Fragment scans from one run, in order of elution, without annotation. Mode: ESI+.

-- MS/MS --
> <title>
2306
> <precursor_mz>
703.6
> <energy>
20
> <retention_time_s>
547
m/z|int
120.1|169
177.1|189
184.1|999
185.1|73
324.2|67
497.2|21
654.3|47
654.8|23
689.8|21
698.8|392
699.3|191
699.8|49
701.6|56
703.6|485

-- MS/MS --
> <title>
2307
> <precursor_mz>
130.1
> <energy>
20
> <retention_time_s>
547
m/z|int
86.1|999
103.1|255

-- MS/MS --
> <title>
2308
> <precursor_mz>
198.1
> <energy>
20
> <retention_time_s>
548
m/z|int
85.0|999
127.0|654

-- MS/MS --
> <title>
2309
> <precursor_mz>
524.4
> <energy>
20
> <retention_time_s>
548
m/z|int
104.1|545
116.1|279
184.1|621
522.4|305
524.4|999

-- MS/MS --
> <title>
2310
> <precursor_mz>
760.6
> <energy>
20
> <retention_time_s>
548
m/z|int
70.1|27
116.1|652
117.1|28
184.1|999
185.1|51
758.6|977
760.6|412

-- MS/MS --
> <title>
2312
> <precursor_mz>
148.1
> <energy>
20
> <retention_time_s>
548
m/z|int
74.0|999
102.1|41
104.1|120
133.0|43

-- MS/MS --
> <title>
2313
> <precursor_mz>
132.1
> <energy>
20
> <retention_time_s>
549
m/z|int
73.1|40
86.1|999
87.1|76
103.1|66

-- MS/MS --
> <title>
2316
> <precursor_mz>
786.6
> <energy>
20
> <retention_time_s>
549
m/z|int
120.1|72
166.1|408
177.1|56
184.1|999
185.1|82
324.2|39
698.8|163
699.3|95
783.6|106
784.6|582
786.3|146
786.6|987

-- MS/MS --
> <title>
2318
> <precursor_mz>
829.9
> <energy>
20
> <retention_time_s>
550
m/z|int
116.1|999
130.1|113
148.1|916
150.1|103

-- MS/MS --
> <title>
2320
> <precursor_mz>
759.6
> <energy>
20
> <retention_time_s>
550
m/z|int
116.1|317
117.1|23
184.1|999
185.1|58
698.8|29
757.6|24
759.6|582

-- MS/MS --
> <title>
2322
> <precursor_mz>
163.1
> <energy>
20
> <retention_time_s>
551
m/z|int
79.1|38
91.1|26
93.1|43
103.1|280
107.1|26
120.1|999
131.1|20

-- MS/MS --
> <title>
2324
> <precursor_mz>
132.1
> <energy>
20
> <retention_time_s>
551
m/z|int
86.1|999
87.1|65

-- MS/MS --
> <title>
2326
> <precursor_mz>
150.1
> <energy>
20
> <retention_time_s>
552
m/z|int
74.0|999
74.1|103
75.0|28
84.0|42
85.0|45
87.0|115
102.1|295
103.1|31
104.1|769
105.1|43
106.1|29
133.0|390
150.1|43

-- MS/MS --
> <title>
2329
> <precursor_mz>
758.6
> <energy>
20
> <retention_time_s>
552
m/z|int
116.1|124
184.1|960
185.1|47
756.6|32
758.6|999

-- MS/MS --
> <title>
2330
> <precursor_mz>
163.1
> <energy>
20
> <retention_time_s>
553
m/z|int
79.1|40
91.1|31
93.1|41
103.1|292
107.1|30
120.1|999
131.1|25

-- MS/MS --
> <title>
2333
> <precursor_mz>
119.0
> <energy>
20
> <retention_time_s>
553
m/z|int
70.1|364
71.1|999
73.0|133
77.0|191
77.0|143
91.1|249
95.1|144
103.1|848
105.0|328
117.1|102

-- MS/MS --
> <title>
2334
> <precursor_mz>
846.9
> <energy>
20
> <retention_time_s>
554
m/z|int
104.1|83
120.1|80
132.1|177
148.1|261
150.1|999
166.1|412
177.1|101
698.8|318
699.3|207
699.8|112
764.8|73

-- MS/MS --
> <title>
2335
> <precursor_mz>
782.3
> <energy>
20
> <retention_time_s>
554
m/z|int
104.1|35
133.0|52
148.1|47
150.1|519
151.1|33
177.1|34
184.1|999
185.1|53
698.8|83
699.3|59
699.8|27
780.6|72
782.6|776

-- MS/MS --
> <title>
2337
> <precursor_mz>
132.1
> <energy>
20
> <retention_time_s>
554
m/z|int
84.1|21
86.1|999
87.1|74

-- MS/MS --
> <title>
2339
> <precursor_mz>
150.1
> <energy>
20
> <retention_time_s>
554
m/z|int
74.0|446
74.1|80
75.0|33
84.0|56
85.0|33
87.0|174
102.1|327
104.1|999
105.1|43
106.1|64
133.0|519
135.0|23
150.1|60

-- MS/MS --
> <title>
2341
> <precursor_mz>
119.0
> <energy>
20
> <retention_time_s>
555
m/z|int
70.1|685
71.1|999
73.0|211
75.0|252
77.0|587
91.1|493
103.1|991
105.0|424

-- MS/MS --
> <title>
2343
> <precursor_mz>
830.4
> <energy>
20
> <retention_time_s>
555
m/z|int
86.1|101
116.1|329
130.1|194
132.1|999
150.1|89
177.1|369
324.2|108
654.3|174
698.8|690
699.3|510
699.8|234
764.3|305
764.8|241
765.3|106

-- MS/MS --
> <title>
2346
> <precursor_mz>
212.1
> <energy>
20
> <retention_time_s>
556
m/z|int
72.1|213
88.1|55
90.1|166
123.0|229
168.1|58
212.1|999

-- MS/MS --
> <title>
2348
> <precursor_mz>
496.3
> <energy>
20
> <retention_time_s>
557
m/z|int
86.1|44
104.1|416
105.1|28
130.1|241
132.1|97
184.1|445
185.1|29
258.1|21
478.3|48
494.3|22
496.3|999

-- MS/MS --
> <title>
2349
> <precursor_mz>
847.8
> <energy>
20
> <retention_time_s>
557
m/z|int
148.1|79
150.1|999
151.1|106
166.1|199
177.1|84
698.8|174
699.3|171
699.8|65

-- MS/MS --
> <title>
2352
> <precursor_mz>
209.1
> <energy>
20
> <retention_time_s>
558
m/z|int
72.1|669
74.0|350
88.1|272
90.1|999
94.1|948
118.1|540
120.0|376
123.0|957
132.0|172
136.1|472
146.1|523
150.1|190
168.1|438
192.1|255

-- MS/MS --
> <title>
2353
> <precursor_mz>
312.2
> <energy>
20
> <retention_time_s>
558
m/z|int
86.1|511
87.1|25
130.1|81
132.1|999
133.1|51

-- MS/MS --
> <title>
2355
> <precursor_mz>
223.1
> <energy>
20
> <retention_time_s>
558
m/z|int
85.0|999
144.1|988

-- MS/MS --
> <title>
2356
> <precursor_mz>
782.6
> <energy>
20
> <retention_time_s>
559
m/z|int
150.1|175
184.1|999
185.1|37
698.8|26
699.3|24
780.6|44
782.6|689

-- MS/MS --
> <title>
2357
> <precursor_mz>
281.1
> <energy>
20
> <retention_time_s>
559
m/z|int
84.0|50
86.1|127
88.0|103
102.1|86
104.1|448
116.1|53
120.1|172
130.1|175
132.1|53
133.0|350
150.1|999
151.1|42
166.1|81
200.1|40

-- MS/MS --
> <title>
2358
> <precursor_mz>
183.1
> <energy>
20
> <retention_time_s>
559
m/z|int
69.0|999

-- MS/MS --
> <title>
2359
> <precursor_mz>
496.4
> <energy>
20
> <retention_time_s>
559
m/z|int
86.1|49
104.1|412
105.1|25
130.1|165
132.1|92
184.1|488
185.1|37
478.3|48
494.3|22
496.3|999

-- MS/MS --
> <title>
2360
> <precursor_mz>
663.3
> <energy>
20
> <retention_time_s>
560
m/z|int
86.1|187
132.1|999

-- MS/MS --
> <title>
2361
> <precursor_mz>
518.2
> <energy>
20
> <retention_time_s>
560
m/z|int
104.1|298
132.1|83
133.0|108
148.1|114
150.1|999
184.1|361

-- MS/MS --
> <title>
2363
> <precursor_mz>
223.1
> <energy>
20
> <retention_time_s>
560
m/z|int
85.0|999
96.0|415
97.0|689
103.1|382
144.1|700

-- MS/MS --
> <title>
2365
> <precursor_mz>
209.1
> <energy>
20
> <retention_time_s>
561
m/z|int
72.1|253
74.0|406
90.1|268
94.1|999
99.0|171
118.1|559
120.0|386
123.0|334
132.0|125
136.1|566
146.1|583
150.1|166
168.1|162
192.1|252

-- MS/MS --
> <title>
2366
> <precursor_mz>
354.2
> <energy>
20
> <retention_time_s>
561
m/z|int
85.0|180
86.1|221
103.1|168
130.1|984
131.1|79
132.1|74
132.1|457
144.1|349
145.1|74
162.1|110
205.1|77
223.1|999
224.1|92
225.1|94

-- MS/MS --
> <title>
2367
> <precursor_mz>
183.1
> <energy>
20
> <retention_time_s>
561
m/z|int
69.0|999

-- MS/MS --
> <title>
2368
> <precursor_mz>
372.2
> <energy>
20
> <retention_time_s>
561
m/z|int
85.0|144
104.1|236
133.0|248
144.1|153
148.1|166
150.1|999
223.1|565

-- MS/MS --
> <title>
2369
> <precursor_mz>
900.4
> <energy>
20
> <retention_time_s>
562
m/z|int
900.4|999

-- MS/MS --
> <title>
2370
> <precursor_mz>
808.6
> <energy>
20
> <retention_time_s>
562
m/z|int
184.1|999
185.1|53
806.6|381
808.6|476

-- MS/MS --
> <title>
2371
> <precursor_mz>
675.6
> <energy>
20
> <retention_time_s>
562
m/z|int
184.1|999
675.6|410

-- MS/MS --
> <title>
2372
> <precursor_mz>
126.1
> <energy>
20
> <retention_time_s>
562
m/z|int
84.1|999

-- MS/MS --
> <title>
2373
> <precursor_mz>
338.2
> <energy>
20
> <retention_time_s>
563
m/z|int
70.1|76
116.1|999
117.1|69
132.1|103
212.1|132
223.1|64

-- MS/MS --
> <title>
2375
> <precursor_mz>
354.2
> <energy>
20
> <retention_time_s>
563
m/z|int
85.0|137
86.1|227
97.0|90
103.1|221
127.0|55
127.1|56
130.1|607
132.1|573
144.1|287
162.1|71
180.1|83
205.1|52
223.1|999
224.1|60

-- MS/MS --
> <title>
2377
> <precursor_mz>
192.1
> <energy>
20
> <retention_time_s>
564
m/z|int
86.1|999
87.1|88
132.1|381
146.1|147

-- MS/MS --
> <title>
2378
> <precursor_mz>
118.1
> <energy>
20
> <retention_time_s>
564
m/z|int
70.1|342
71.1|54
72.1|999
73.1|29
91.1|29
103.1|32
116.1|30
118.1|146

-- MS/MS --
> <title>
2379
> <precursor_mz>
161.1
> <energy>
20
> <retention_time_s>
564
m/z|int
84.0|999
115.1|280
144.1|253

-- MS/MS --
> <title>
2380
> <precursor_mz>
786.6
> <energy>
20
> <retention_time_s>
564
m/z|int
184.1|999
185.1|69
783.6|90
784.6|473
786.6|829

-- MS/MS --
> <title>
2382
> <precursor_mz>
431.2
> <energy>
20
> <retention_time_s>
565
m/z|int
94.1|293
136.1|109
192.1|445
193.1|68
209.1|999
210.1|144
212.1|78

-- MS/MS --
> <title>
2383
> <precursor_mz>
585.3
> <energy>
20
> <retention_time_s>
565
m/z|int
285.1|115
287.1|45
299.1|112
300.1|37
568.3|176
569.3|59
585.3|999

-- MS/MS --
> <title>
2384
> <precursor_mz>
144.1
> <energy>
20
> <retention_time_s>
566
m/z|int
85.0|999
118.1|500

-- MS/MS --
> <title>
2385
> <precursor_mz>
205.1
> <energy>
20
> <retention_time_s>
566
m/z|int
115.1|92
118.1|818
119.1|73
130.1|102
132.1|252
142.1|110
143.1|235
144.1|336
146.1|979
147.1|133
159.1|196
170.1|82
188.1|999
189.1|100

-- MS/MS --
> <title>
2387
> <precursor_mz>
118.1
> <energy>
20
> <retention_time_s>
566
m/z|int
70.1|24
72.1|999
73.1|44
118.1|21

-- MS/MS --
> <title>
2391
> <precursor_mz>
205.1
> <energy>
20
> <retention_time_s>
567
m/z|int
115.1|73
118.1|823
119.1|70
130.1|91
132.1|226
142.1|96
143.1|209
144.1|329
146.1|970
147.1|89
159.1|170
170.1|101
188.1|999
189.1|131

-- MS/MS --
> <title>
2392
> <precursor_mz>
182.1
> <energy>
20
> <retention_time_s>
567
m/z|int
91.1|723
92.1|51
95.1|309
103.1|33
107.1|55
119.1|497
120.1|39
123.0|519
124.1|50
136.0|46
136.1|999
137.1|94
147.0|149
165.1|211

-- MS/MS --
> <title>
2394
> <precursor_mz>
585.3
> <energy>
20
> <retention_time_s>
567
m/z|int
282.1|14
285.1|105
286.1|27
287.1|40
299.1|107
300.2|24
301.2|13
568.3|144
569.3|68
570.3|10
583.3|18
585.3|999

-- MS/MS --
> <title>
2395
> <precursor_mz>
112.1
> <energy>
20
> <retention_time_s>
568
m/z|int
70.1|999

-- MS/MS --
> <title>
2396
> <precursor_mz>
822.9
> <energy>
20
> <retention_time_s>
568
m/z|int
118.1|544
132.1|802
177.1|492
205.1|277
324.2|196
698.8|999
699.3|595
699.8|242
764.3|286
764.8|205

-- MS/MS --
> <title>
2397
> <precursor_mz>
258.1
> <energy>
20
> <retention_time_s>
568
m/z|int
86.1|190
99.0|26
104.1|999
105.1|38
125.0|318
166.1|43
184.1|121
258.1|276

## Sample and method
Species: Homo sapiens
Acquired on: Bruker Impact II QqTOF
Clinical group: compensated NAFLD-related cirrhosis
Method: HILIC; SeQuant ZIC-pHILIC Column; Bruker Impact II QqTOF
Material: serum
Run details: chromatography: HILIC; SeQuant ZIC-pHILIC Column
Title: Cirrhosis-related metabolomics study
